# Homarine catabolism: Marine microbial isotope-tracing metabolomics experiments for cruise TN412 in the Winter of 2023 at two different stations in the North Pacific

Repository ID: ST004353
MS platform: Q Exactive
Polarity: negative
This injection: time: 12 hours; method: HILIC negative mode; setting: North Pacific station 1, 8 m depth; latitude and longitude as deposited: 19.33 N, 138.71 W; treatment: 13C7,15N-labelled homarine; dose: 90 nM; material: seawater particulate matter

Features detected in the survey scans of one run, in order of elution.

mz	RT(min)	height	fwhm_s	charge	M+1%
77.968	11.69	8.3e4	12	-	-
192.951	11.69	6.1e4	13	-	-
155.946	11.69	5.8e4	10	-	-
136.957	11.69	4.8e4	13	-	-
154.947	11.71	5.3e5	10	-	-
96.976	11.71	3.3e5	12	-	-
210.931	11.71	1.2e5	8	-	-
173.957	11.71	1.2e5	10	-	-
194.905	11.71	8.9e4	14	-	-
96.984	11.71	8.5e4	15	-	-
79.956	11.71	6.5e4	12	-	-
170.996	11.71	5.5e4	20	-	-
116.949	11.71	4.8e4	15	-	-
71.013	11.73	3.6e5	10	-	-
134.960	11.73	2.8e5	14	-	-
208.934	11.73	2.7e5	8	-	-
141.001	11.73	1.1e5	32	-	-
232.924	11.73	8.0e4	9	-	-
137.035	11.73	6.5e4	7	-	-
286.912	11.73	5.2e4	7	-	-
91.029	11.74	5.1e5	5	-	-
132.056	11.74	4.3e5	3	-	-
92.024	11.74	3.3e5	4	-	-
145.051	11.74	3.3e5	3	-	-
121.051	11.74	2.6e5	3	-	-
105.045	11.74	2.6e5	4	-	-
82.040	11.74	2.6e5	5	-	-
136.051	11.74	2.4e5	6	-	-
82.029	11.74	2.4e5	4	-	-
120.056	11.74	2.1e5	4	-	-
81.045	11.74	2.1e5	5	-	-
148.051	11.74	2.0e5	3	-	-
163.062	11.74	2.0e5	3	-	-
122.035	11.74	1.8e5	4	-	-
134.035	11.74	1.7e5	3	-	-
111.055	11.74	1.6e5	5	-	-
123.055	11.74	1.4e5	7	-	-
107.024	11.74	1.3e5	3	-	-
108.056	11.74	6.3e4	6	-	-
152.970	11.76	5.9e4	13	-	-
130.027	11.76	5.2e4	9	-	-
174.940	11.79	5.5e4	31	-	-
90.970	11.81	3.6e5	14	-	-
283.264	11.81	9.4e4	117	-	-
61.017	11.82	2.6e5	15	-	-
178.036	11.82	6.4e4	10	-	-
61.004	11.84	5.9e4	15	-	-
61.017	11.89	1.9e5	16	-	-
100.984	11.97	8.8e4	96	-	-
166.054	11.98	2.7e5	133	-	-
90.009	11.98	2.3e5	11	-	-
61.017	11.98	2.0e5	13	-	-
156.056	11.98	8.5e4	5	-	-
191.093	11.98	5.4e4	5	-	-
225.089	11.98	4.9e4	8	-	-
68.013	12.00	4.0e5	7	-	-
145.051	12.00	3.9e5	6	-	-
105.045	12.00	3.6e5	6	-	-
148.051	12.00	2.7e5	5	-	-
82.029	12.00	2.4e5	5	-	-
134.035	12.00	2.2e5	6	-	-
150.066	12.00	2.1e5	4	-	-
163.062	12.00	2.1e5	6	-	-
159.067	12.00	2.0e5	5	-	-
122.035	12.00	2.0e5	6	-	-
157.051	12.00	1.8e5	9	-	-
147.067	12.00	1.8e5	5	-	-
107.024	12.00	1.7e5	4	-	-
186.078	12.00	1.6e5	5	-	-
121.040	12.00	1.2e5	7	-	-
162.066	12.00	1.2e5	7	-	-
173.082	12.00	9.6e4	5	-	-
276.102	12.00	8.7e4	12	-	-
166.061	12.00	5.3e4	6	-	-
72.008	12.00	5.1e4	9	-	-
150.030	12.00	4.6e4	7	-	-
145.061	12.01	2.5e5	11	-	-
127.050	12.01	6.8e4	14	-	-
191.057	12.01	4.9e4	4	-	-
289.042	12.03	8.9e4	10	-	-
347.032	12.03	5.7e4	10	-	-
61.002	12.07	1.7e5	4	-	-
61.027	12.07	6.4e4	25	-	-
110.043	12.15	7.1e4	23	-	-
110.035	12.17	2.2e5	13	-	-
61.036	12.19	7.7e4	51	-	-
238.949	12.19	4.7e4	33	-	-
65.997	12.20	2.6e5	22	-	-
97.040	12.20	1.6e5	13	-	-
68.013	12.22	5.3e5	14	-	-
66.008	12.22	4.1e5	16	-	-
136.051	12.22	4.0e5	15	-	-
82.029	12.22	3.8e5	13	-	-
82.040	12.22	3.5e5	15	-	-
95.024	12.22	2.3e5	22	-	-
107.024	12.22	2.3e5	7	-	-
125.035	12.22	1.2e5	16	-	-
76.987	12.22	7.6e4	8	-	-
138.030	12.22	7.1e4	11	-	-
139.050	12.22	7.1e4	18	-	-
113.035	12.22	6.8e4	8	-	-
104.024	12.22	6.1e4	18	-	-
94.004	12.22	6.0e4	21	-	-
363.079	12.22	5.4e4	10	-	-
94.040	12.22	5.4e4	22	-	-
214.081	12.23	1.3e5	6	-	-
220.944	12.23	5.2e4	8	-	-
90.970	12.25	3.6e5	29	-	-
115.075	12.25	1.7e5	76	-	-
185.083	12.25	7.7e4	20	-	-
135.030	12.25	6.1e4	19	-	-
129.055	12.25	5.2e4	40	-	-
130.040	12.26	3.7e5	7	-	-
131.035	12.26	3.7e5	8	-	-
107.043	12.26	3.3e5	16	-	-
90.009	12.26	2.8e5	10	-	-
123.055	12.26	2.7e5	7	-	-
118.040	12.26	2.6e5	8	-	-
140.965	12.26	1.5e5	97	-	-
121.040	12.26	1.5e5	20	-	-
177.078	12.26	1.4e5	13	-	-
173.083	12.26	1.1e5	24	-	-
173.046	12.26	8.9e4	23	-	-
164.082	12.26	7.0e4	22	-	-
210.078	12.26	6.1e4	8	-	-
150.030	12.26	4.9e4	21	-	-
176.082	12.26	4.6e4	41	-	-
121.028	12.28	4.8e5	18	1	10
119.024	12.28	1.2e5	10	-	-
89.013	12.28	1.2e5	13	-	-
108.056	12.28	1.1e5	21	-	-
225.089	12.28	8.1e4	15	-	-
183.067	12.28	8.1e4	5	-	-
200.094	12.28	6.9e4	23	-	-
193.973	12.28	5.0e4	45	-	-
255.923	12.33	5.1e4	22	-	-
61.027	12.34	5.0e4	16	-	-
90.970	12.37	3.9e5	7	-	-
162.067	12.40	1.9e5	20	-	-
202.073	12.40	1.0e5	7	-	-
117.019	12.40	6.2e4	14	-	-
191.057	12.40	5.9e4	20	-	-
204.089	12.40	5.9e4	19	-	-
151.039	12.40	5.1e4	41	-	-
169.051	12.42	5.3e4	19	-	-
174.974	12.42	4.7e4	31	-	-
104.034	12.46	5.7e4	11	-	-
63.999	12.48	8.3e4	205	-	-
61.027	12.48	6.7e4	10	-	-
91.021	12.50	1.7e5	216	-	-
61.002	12.51	1.1e5	8	-	-
148.051	12.54	5.0e5	8	-	-
136.051	12.54	4.8e5	8	1	9
66.008	12.54	4.7e5	4	-	-
105.045	12.54	4.5e5	9	-	-
163.062	12.54	4.0e5	7	-	-
122.035	12.54	4.0e5	7	-	-
134.035	12.54	3.8e5	8	-	-
123.055	12.54	3.6e5	8	-	-
107.024	12.54	3.2e5	7	-	-
150.066	12.54	3.1e5	8	-	-
95.024	12.54	3.1e5	7	-	-
65.997	12.54	3.1e5	6	-	-
110.035	12.54	2.9e5	7	-	-
124.051	12.54	2.6e5	8	-	-
147.067	12.54	2.5e5	8	-	-
108.019	12.54	2.4e5	6	-	-
138.066	12.54	1.9e5	8	-	-
121.040	12.54	1.7e5	8	-	-
97.040	12.54	1.6e5	12	-	-
149.046	12.54	1.5e5	8	-	-
198.078	12.54	1.5e5	8	-	-
137.035	12.54	1.5e5	8	-	-
74.024	12.54	1.5e5	95	-	-
125.035	12.54	1.4e5	6	-	-
134.071	12.54	1.3e5	7	-	-
111.019	12.54	1.3e5	5	-	-
161.046	12.54	1.2e5	7	-	-
76.987	12.54	1.2e5	4	-	-
94.004	12.54	1.0e5	5	-	-
166.061	12.54	9.0e4	8	-	-
98.035	12.54	8.7e4	8	-	-
184.062	12.54	8.0e4	14	-	-
164.046	12.54	8.0e4	10	-	-
135.067	12.54	8.0e4	7	-	-
135.030	12.54	7.7e4	6	-	-
165.077	12.54	7.4e4	12	-	-
137.046	12.54	5.7e4	26	-	-
110.024	12.54	5.5e4	10	-	-
138.030	12.54	5.5e4	28	-	-
95.060	12.54	4.7e4	5	-	-
180.957	12.54	4.7e4	26	-	-
90.970	12.56	4.2e5	14	-	-
75.993	12.56	3.7e5	215	-	-
159.067	12.56	2.8e5	7	-	-
175.062	12.56	1.8e5	8	-	-
93.008	12.56	1.7e5	8	-	-
187.062	12.56	1.2e5	8	-	-
172.062	12.56	1.1e5	7	-	-
117.091	12.56	8.5e4	7	-	-
190.073	12.56	8.2e4	8	-	-
61.004	12.56	5.7e4	8	-	-
203.093	12.56	5.4e4	57	-	-
142.040	12.57	5.6e4	6	-	-
193.073	12.57	5.3e4	31	-	-
230.105	12.57	5.2e4	12	-	-
146.071	12.59	1.6e5	8	-	-
144.056	12.59	1.5e5	14	-	-
174.067	12.59	6.6e4	26	-	-
158.046	12.59	5.7e4	35	-	-
117.045	12.59	5.4e4	11	-	-
156.056	12.61	8.5e4	11	-	-
133.040	12.68	9.2e4	5	-	-
161.082	12.68	8.8e4	13	-	-
228.089	12.68	6.4e4	13	-	-
92.049	12.70	1.1e5	215	-	-
128.034	12.72	2.2e5	10	-	-
186.025	12.72	1.6e5	10	-	-
152.059	12.73	2.3e5	8	-	-
102.055	12.73	2.1e5	10	-	-
214.082	12.73	1.2e5	11	-	-
244.016	12.73	7.1e4	9	-	-
80.964	12.75	4.1e5	55	-	-
90.970	12.75	4.1e5	11	-	-
151.062	12.75	2.1e5	10	-	-
150.052	12.75	8.8e4	12	-	-
149.055	12.75	7.0e4	11	-	-
61.027	12.75	6.2e4	21	-	-
61.017	12.76	2.5e5	11	-	-
147.042	12.76	2.3e5	8	-	-
93.033	12.78	1.9e5	84	-	-
194.996	12.78	6.1e4	10	-	-
61.017	12.82	1.6e5	8	-	-
193.073	12.82	4.7e4	22	-	-
181.014	12.84	6.9e4	13	-	-
317.055	12.85	2.1e5	11	-	-
89.013	12.85	1.1e5	9	-	-
174.078	12.85	6.7e4	20	-	-
178.062	12.85	6.1e4	7	-	-
72.008	12.85	5.8e4	17	-	-
239.105	12.85	4.7e4	8	-	-
61.001	12.87	3.7e5	49	-	-
138.066	12.87	1.7e5	16	-	-
135.030	12.87	6.2e4	8	-	-
204.089	12.87	5.4e4	12	-	-
131.035	12.91	2.5e5	12	-	-
79.029	12.91	7.0e4	65	-	-
94.004	12.91	5.7e4	10	-	-
155.035	12.91	5.5e4	7	-	-
115.014	12.91	5.5e4	6	-	-
148.961	12.95	1.1e5	138	-	-
132.029	12.98	1.6e5	9	-	-
137.046	12.98	4.9e4	28	-	-
61.002	12.99	8.4e4	5	-	-
310.898	12.99	5.0e4	14	-	-
129.091	13.04	6.9e4	44	-	-
188.057	13.04	5.0e4	43	-	-
82.029	13.05	4.4e5	8	-	-
66.008	13.05	4.1e5	6	-	-
131.035	13.05	3.9e5	10	-	-
118.040	13.05	3.4e5	9	-	-
122.035	13.05	3.4e5	21	-	-
110.035	13.05	2.7e5	21	-	-
124.051	13.05	2.4e5	18	-	-
162.067	13.05	2.2e5	21	-	-
175.062	13.05	2.1e5	12	-	-
108.019	13.05	2.0e5	21	-	-
177.078	13.05	1.8e5	6	-	-
149.046	13.05	1.6e5	10	-	-
125.035	13.05	1.5e5	10	-	-
116.024	13.05	1.3e5	11	-	-
198.078	13.05	1.2e5	18	-	-
146.071	13.05	1.2e5	20	-	-
173.046	13.05	1.1e5	12	-	-
135.067	13.05	9.4e4	20	-	-
110.043	13.05	7.8e4	5	-	-
156.056	13.05	7.7e4	6	-	-
255.923	13.05	7.4e4	8	-	-
150.030	13.05	7.2e4	8	-	-
165.077	13.05	7.1e4	11	-	-
210.078	13.05	6.3e4	22	-	-
162.078	13.05	6.0e4	8	-	-
230.105	13.05	5.6e4	7	-	-
143.035	13.05	5.1e4	12	-	-
169.051	13.05	5.0e4	20	-	-
225.089	13.05	4.9e4	14	-	-
205.073	13.05	4.8e4	20	-	-
76.990	13.07	4.6e5	102	-	-
116.927	13.07	1.6e5	91	-	-
61.027	13.07	6.8e4	26	-	-
76.987	13.10	1.2e5	6	-	-
156.000	13.10	8.7e4	53	-	-
80.964	13.13	4.3e5	69	-	-
143.107	13.13	8.9e4	49	-	-
198.956	13.13	7.8e4	30	-	-
212.017	13.13	4.8e4	117	-	-
214.080	13.15	1.6e5	167	-	-
61.016	13.16	2.3e5	6	-	-
61.017	13.18	1.9e5	6	-	-
61.036	13.18	6.1e4	20	-	-
311.398	13.18	5.0e4	23	-	-
90.970	13.19	4.0e5	6	-	-
71.013	13.19	4.6e4	19	-	-
61.001	13.21	2.3e5	12	-	-
210.059	13.22	8.9e4	59	-	-
134.981	13.24	2.5e5	212	-	-
115.075	13.24	1.7e5	112	-	-
188.094	13.24	5.1e4	7	-	-
119.035	13.24	4.6e4	6	-	-
90.970	13.25	4.4e5	25	-	-
115.003	13.25	4.7e4	16	-	-
108.056	13.27	1.6e5	18	-	-
256.947	13.27	1.1e5	71	-	-
112.039	13.27	6.9e4	39	-	-
169.051	13.27	6.2e4	6	-	-
129.018	13.27	5.6e4	8	-	-
158.035	13.27	4.9e4	6	-	-
199.073	13.27	4.9e4	6	-	-
173.977	13.27	4.7e4	50	-	-
130.040	13.28	4.1e5	14	1	9
155.035	13.28	5.2e4	6	-	-
67.029	13.30	1.6e5	7	-	-
152.046	13.30	9.4e4	9	-	-
288.909	13.30	5.4e4	9	-	-
110.024	13.30	4.8e4	21	-	-
61.017	13.32	2.2e5	17	-	-
147.029	13.36	1.6e5	10	-	-
206.952	13.36	9.5e4	70	-	-
140.965	13.38	1.5e5	75	-	-
172.976	13.38	1.3e5	131	-	-
61.027	13.38	6.5e4	29	-	-
138.066	13.41	1.6e5	15	-	-
84.008	13.42	6.8e4	34	-	-
165.019	13.42	6.5e4	22	-	-
84.027	13.42	6.4e4	6	-	-
221.445	13.42	6.3e4	18	-	-
84.044	13.42	6.2e4	6	-	-
72.992	13.42	5.5e4	9	-	-
126.030	13.42	4.6e4	17	-	-
61.017	13.44	2.9e5	6	-	-
310.898	13.44	5.6e4	23	-	-
256.423	13.44	5.0e4	7	-	-
256.922	13.44	4.9e4	48	-	-
66.009	13.45	5.0e5	7	-	-
159.067	13.45	5.0e5	6	-	-
147.067	13.45	4.9e5	5	-	-
150.066	13.45	4.7e5	9	-	-
107.024	13.45	4.5e5	7	-	-
95.024	13.45	4.3e5	7	-	-
175.062	13.45	4.2e5	7	-	-
189.078	13.45	4.0e5	4	-	-
162.066	13.45	4.0e5	6	-	-
186.078	13.45	3.8e5	6	-	-
65.997	13.45	3.3e5	14	-	-
111.055	13.45	3.3e5	10	-	-
121.040	13.45	3.2e5	7	-	-
108.019	13.45	3.2e5	7	-	-
144.056	13.45	3.0e5	6	-	-
187.062	13.45	2.9e5	5	-	-
116.024	13.45	2.9e5	5	-	-
177.078	13.45	2.7e5	7	-	-
160.051	13.45	2.5e5	5	-	-
96.056	13.45	2.4e5	7	-	-
133.040	13.45	2.3e5	6	-	-
89.013	13.45	2.3e5	6	-	-
146.035	13.45	2.3e5	4	-	-
172.062	13.45	2.3e5	6	-	-
161.046	13.45	2.3e5	6	-	-
216.089	13.45	2.2e5	5	-	-
135.055	13.45	2.2e5	5	-	-
198.078	13.45	2.1e5	6	-	-
202.073	13.45	2.1e5	5	-	-
134.071	13.45	2.0e5	7	-	-
119.024	13.45	2.0e5	5	-	-
99.019	13.45	1.8e5	7	-	-
190.073	13.45	1.7e5	6	-	-
173.046	13.45	1.7e5	6	-	-
111.019	13.45	1.6e5	7	-	-
164.046	13.45	1.6e5	5	-	-
161.082	13.45	1.5e5	9	-	-
94.029	13.45	1.5e5	11	-	-
152.046	13.45	1.4e5	10	-	-
200.094	13.45	1.4e5	5	-	-
201.078	13.45	1.4e5	6	-	-
183.067	13.45	1.3e5	6	-	-
210.078	13.45	1.3e5	6	-	-
123.019	13.45	1.3e5	5	-	-
142.040	13.45	1.3e5	6	-	-
191.057	13.45	1.3e5	6	-	-
174.067	13.45	1.3e5	6	-	-
184.062	13.45	1.3e5	6	-	-
139.050	13.45	1.3e5	6	-	-
228.089	13.45	1.3e5	6	-	-
162.078	13.45	1.3e5	5	-	-
166.061	13.45	1.2e5	13	-	-
165.077	13.45	1.2e5	8	-	-
196.062	13.45	1.2e5	6	-	-
156.056	13.45	1.2e5	9	-	-
158.072	13.45	1.2e5	6	-	-
164.082	13.45	1.2e5	9	-	-
